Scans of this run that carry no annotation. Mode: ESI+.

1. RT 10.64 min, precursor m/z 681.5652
strong (>30%): 681.5645
medium (5-30%): 356.3860
weak (<5%): 300.3257 356.3501 421.2289 495.2574 678.7211 679.5901 679.7202 679.7616

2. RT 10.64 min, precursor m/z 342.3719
strong (>30%): 272.2936 340.3911
medium (5-30%): 156.1777 254.2812 255.2861 256.3057 310.3447

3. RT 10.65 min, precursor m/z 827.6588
strong (>30%): 827.6599
weak (<5%): 311.2969 312.2954

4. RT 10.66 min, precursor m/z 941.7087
strong (>30%): 335.2143 701.4977 724.5221 740.5920 741.5265 765.5377 835.6082 853.6260 854.6245 941.7006

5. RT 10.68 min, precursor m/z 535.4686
strong (>30%): 535.4684
weak (<5%): 284.3305

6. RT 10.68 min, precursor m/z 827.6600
strong (>30%): 827.6597
weak (<5%): 311.2962 312.2967

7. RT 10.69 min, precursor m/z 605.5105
strong (>30%): 605.5118
medium (5-30%): 267.2658 296.3283 535.4704 536.4720
weak (<5%): 284.2907 323.3247 352.3893 590.6495 603.4880

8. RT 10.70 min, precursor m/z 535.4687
strong (>30%): 535.4688
weak (<5%): 284.3310

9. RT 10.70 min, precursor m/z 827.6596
strong (>30%): 827.6595
weak (<5%): 133.0875 165.1209 311.2943 312.2987 313.2967

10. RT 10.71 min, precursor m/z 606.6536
strong (>30%): 606.6548
medium (5-30%): 352.3892 535.4639 536.4749
weak (<5%): 267.2659 283.2607 296.3343 323.3284 354.3755 604.6662

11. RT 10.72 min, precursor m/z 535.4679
strong (>30%): 535.4684
weak (<5%): 284.3310

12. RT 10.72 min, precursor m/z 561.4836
strong (>30%): 561.4839
weak (<5%): 283.2576 284.3320 559.5233

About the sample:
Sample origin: Trachymyrmex septentrionalis
MS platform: impact
Treatment: Trichoderma sp. JKS1884
Extract: dichloromethane-methanol 2:1
Dataset: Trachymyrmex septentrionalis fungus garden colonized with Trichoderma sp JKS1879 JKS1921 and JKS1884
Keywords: Fungus garden, Trichoderma
